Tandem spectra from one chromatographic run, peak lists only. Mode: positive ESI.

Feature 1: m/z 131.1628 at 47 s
57.0728 5
58.0698 5
58.0784 5
60.0470 5
60.0535 5
73.0668 5
73.0717 5
75.0989 5
83.0532 5
85.0884 5
86.0608 5
88.0779 5
88.1150 5
89.0178 5
89.0352 9
89.1125 5
91.0515 5
131.1604 100
131.1637 57

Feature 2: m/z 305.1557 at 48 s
113.0589 9
146.9162 9
200.1712 9
222.9642 27
222.9684 27
305.1600 100

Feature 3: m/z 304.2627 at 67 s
113.0587 13
113.0617 13
199.1668 13
219.1639 19
219.1744 44
287.1497 16
287.2240 13
304.2622 100

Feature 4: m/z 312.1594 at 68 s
167.1479 17
227.0651 17
227.0714 22
227.0757 22
245.2237 17
263.2296 33
263.2342 33
295.2507 17
295.2555 22
295.2628 28
312.1549 55
312.1624 100

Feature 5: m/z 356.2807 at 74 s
59.0601 5
85.0309 11
249.1756 11
249.1823 17
249.1889 22
297.2057 11
339.3140 11
356.2764 100
356.2818 99

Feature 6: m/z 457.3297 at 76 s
59.0613 5
59.0689 5
171.1209 5
251.1940 5
263.1314 5
299.1555 5
328.8763 5
350.9076 5
351.0823 5
369.2636 5
374.1668 5
395.9566 5
397.2622 5
399.2190 5
404.2995 5
412.9620 5
416.9280 5
422.3258 10
457.3251 100
457.3342 69

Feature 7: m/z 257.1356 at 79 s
55.0554 32
98.9743 100
240.1442 32
240.1507 65
240.1902 32

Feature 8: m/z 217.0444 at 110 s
98.9729 28
157.0295 11
158.0083 61
158.0119 100
158.0154 67
199.1653 5
217.0465 28

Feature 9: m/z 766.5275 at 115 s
291.2203 5
704.8725 5
704.9963 5
706.3137 5
715.0936 5
715.1503 5
722.7841 5
722.8221 5
766.5166 100
766.5245 95
766.5323 95

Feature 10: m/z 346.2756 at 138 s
59.0656 5
85.1014 5
329.0097 11
329.1968 5
329.2276 5
329.2917 5
346.2756 100

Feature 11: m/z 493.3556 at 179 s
59.0614 15
59.0658 15
59.0734 5
181.1162 5
251.1409 5
251.1902 5
252.2101 5
281.1231 5
329.2309 5
367.2230 5
411.1992 5
422.3589 5
429.3741 5
493.3549 100

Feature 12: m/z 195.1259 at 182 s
67.0571 10
87.0455 10
89.0594 20
89.0621 30
133.0854 30
133.0886 30
135.9679 10
137.1054 10
153.0714 10
195.1246 100

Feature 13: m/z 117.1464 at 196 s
54.9915 2
57.0461 2
59.0602 3
59.0645 7
59.0743 2
70.0693 2
72.0451 2
73.0644 2
73.0838 2
74.0946 3
74.1007 3
75.1013 5
117.1455 100
117.1501 47

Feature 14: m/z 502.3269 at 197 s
117.8392 4
379.1577 4
382.2647 4
414.9746 4
416.8822 4
420.2034 4
440.0073 4
442.2002 4
442.3102 4
443.2437 4
443.2705 4
457.8938 4
461.1527 4
480.3573 8
502.3227 100
502.3290 46

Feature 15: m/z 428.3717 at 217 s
59.0603 5
59.9562 5
88.1085 10
326.8861 5
428.3695 89
428.3754 100

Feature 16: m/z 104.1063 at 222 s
58.0666 5
60.0842 10
60.0886 16
61.0530 10
62.0495 5
62.0551 10
73.0682 5
86.0976 5
104.1081 100

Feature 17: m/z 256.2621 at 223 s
84.0801 10
127.0861 16
133.0836 10
133.0885 16
196.9166 10
239.1296 16
239.1427 53
239.1471 100
256.2626 47

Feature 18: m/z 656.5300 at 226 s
133.0932 6
639.3150 6
639.5044 16
654.5158 6
656.5271 100
656.5380 82

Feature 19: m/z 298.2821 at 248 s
150.1308 22
248.2397 34
256.9612 22
256.9657 66
256.9725 22
262.2196 11
265.2553 11
266.2503 45
266.2549 34
266.2595 22
266.2641 22
280.2413 11
281.2072 11
298.2833 100

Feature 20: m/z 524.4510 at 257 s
507.4141 17
507.4237 26
524.4483 86
524.4548 100

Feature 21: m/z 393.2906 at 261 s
57.0737 10
113.1295 16
114.1341 16
149.0235 26
150.0238 16
150.0272 21
151.0205 10
262.1517 16
280.1806 10
281.1582 10
393.2852 100
393.2936 84

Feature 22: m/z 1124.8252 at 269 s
117.1149 2
1124.8086 98
1124.8181 100
1124.8323 97

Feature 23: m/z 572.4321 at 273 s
182.1994 5
563.3984 10
563.8949 10
563.9218 21
572.4288 74
572.4355 100

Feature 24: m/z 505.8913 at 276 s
58.8886 5
497.3763 20
497.3826 30
497.8742 10
505.8886 65
505.8950 100

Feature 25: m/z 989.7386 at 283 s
353.2195 5
725.7993 5
989.7278 100
989.7456 89

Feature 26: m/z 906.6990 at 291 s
472.8277 4
676.8462 4
805.0616 4
814.5302 4
815.8896 4
818.7939 4
844.8033 4
845.1566 4
845.5632 4
906.6876 100
906.6960 86
906.7045 86

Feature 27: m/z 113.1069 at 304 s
57.0355 5
57.0718 5
65.0373 5
69.0348 9
69.0395 5
70.0659 5
113.1043 75
113.1073 100

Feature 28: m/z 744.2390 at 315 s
59.0634 28
744.2382 100

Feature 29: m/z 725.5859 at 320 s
694.4468 10
725.5760 71
725.5837 100

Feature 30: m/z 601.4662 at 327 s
592.9077 9
592.9421 9
601.4670 100

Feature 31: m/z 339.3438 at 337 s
57.0386 5
59.0634 9
339.3436 100
339.3488 38

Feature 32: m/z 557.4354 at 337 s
465.4440 5
548.8881 5
552.5054 5
557.4316 72
557.4382 100

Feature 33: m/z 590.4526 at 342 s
59.0635 3
86.0989 3
88.1151 3
104.1051 6
128.9532 3
446.8174 3
466.9965 3
486.8977 3
486.9383 3
491.4132 3
516.4456 3
528.7969 3
528.8748 3
529.8663 3
530.0680 3
590.4540 67
590.4608 100

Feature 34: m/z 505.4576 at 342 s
496.8651 25
496.8745 45
497.3691 20
505.4588 100

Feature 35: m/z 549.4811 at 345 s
59.0634 14
540.8969 14
540.9068 19
541.3998 19
549.4775 100

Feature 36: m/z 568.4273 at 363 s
370.3621 8
476.3530 11
476.3592 11
476.3839 11
551.4469 11
568.4305 100

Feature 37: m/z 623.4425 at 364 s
286.2393 13
563.2246 13
614.9246 13
614.9387 19
623.4398 63
623.4468 100

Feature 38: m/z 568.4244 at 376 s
59.0719 6
338.2587 12
568.4196 100

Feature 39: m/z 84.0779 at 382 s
84.0426 3
84.0464 6
84.0555 8
84.0775 34
84.0814 100

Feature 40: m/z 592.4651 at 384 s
74.0982 5
104.1050 5
395.3727 10
461.0651 5
468.8154 5
486.9512 5
488.5239 5
488.8706 5
497.3228 5
505.0310 5
592.4579 100
592.4682 95

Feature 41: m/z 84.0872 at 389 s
84.0422 9
84.0487 4
84.0785 68
84.0837 100
84.0901 22

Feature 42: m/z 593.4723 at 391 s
584.9396 25
585.4283 19
593.4655 82
593.4724 69
593.4792 100

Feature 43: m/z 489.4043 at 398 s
59.0590 5
407.8216 5
412.1787 5
426.2491 5
429.0775 5
429.9061 5
431.3516 5
489.4012 100
489.4106 78

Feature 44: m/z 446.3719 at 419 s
59.0623 61
342.0133 29
429.3872 20
430.0814 29
430.1019 39
446.3718 100

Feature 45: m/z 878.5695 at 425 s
878.3264 8
878.5107 12
878.5316 52
878.5526 77
878.5651 100
878.5735 68
878.5818 52
878.6196 20
878.6363 12
878.6531 8
878.6614 8
878.6740 16
878.8960 8
878.9839 4

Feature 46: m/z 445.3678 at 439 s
59.0689 61
307.2917 61
341.0188 61
428.3840 100
429.0832 61

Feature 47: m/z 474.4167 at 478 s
59.0634 14
59.0677 14
416.3455 14
416.3570 43
416.3628 43
416.3686 71
416.3743 57
416.3859 29
474.4144 100
474.4205 93

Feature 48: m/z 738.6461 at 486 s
184.0711 11
738.6479 100

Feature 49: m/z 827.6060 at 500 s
768.5674 15
769.5352 100
769.5470 67
769.5588 67
769.5705 82
769.5784 44
769.5940 19
827.6074 79

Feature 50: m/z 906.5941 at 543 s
628.5293 17
629.5286 21
629.5357 41
629.5463 44
629.5569 21
889.5440 31
889.5524 37
889.5651 42
889.5735 35
889.5861 32
889.5945 24
906.5861 89
906.5947 85
906.6074 100

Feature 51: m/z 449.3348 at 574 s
58.8900 5
59.0669 30
59.0734 10
149.0219 5
295.2704 5
313.1745 5
319.1865 5
324.0158 5
343.0072 5
345.0302 5
449.3351 100
449.3410 55

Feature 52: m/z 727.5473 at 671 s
364.2361 5
364.2577 5
364.2954 5
365.2642 5
366.8699 5
391.2892 5
460.3059 5
487.2994 5
487.3369 5
586.5186 5
727.5427 100
727.5503 73

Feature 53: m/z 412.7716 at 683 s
319.1864 64
319.1939 100
319.2065 64

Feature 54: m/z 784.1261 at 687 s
184.0692 100
184.0768 65
726.5401 32
758.5867 32
759.6182 32
770.5726 32
774.6176 32
779.2450 32
779.9946 32
781.4987 32
782.5220 32

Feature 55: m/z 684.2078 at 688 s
684.1697 16
684.1808 53
684.1882 47
684.1956 69
684.2029 84
684.2103 100
684.2177 58
684.2288 42
684.3693 5
684.4579 5
684.5023 10
684.5245 10
684.5356 21
684.5578 74
684.5688 63
684.5800 53
684.5873 21

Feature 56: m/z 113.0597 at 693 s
56.0527 12
58.0709 12
67.0593 12
69.0336 24
69.0477 12
69.0676 12
71.0234 12
71.0627 12
84.0827 12
113.0576 62
113.0606 100

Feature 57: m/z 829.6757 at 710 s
771.5768 15
771.6121 15
771.6199 18
771.6475 11
774.6017 11
812.6346 7
829.6715 100
829.6877 45

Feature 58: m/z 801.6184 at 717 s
451.8172 4
801.6152 100
801.6272 96

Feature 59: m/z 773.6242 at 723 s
184.0708 8
773.6193 100
773.6271 84

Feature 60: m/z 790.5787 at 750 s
732.6273 12
790.5701 88
790.5820 100

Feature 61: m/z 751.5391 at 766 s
132.1392 5
669.2756 5
691.2341 5
707.9648 5
751.5282 64
751.5399 100

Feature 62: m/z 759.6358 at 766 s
184.0666 4
759.6335 99
759.6413 100

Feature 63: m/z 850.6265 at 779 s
791.6187 14
792.6207 21
850.6183 92
850.6265 100
850.6348 72

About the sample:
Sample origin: Homo sapiens
Preparation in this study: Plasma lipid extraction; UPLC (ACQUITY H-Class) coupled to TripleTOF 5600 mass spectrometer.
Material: plasma
Data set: Comparable plasma lipid changes in patients with high-grade cervical intraepithelial neoplasia and patients with cervical cancer
Accession: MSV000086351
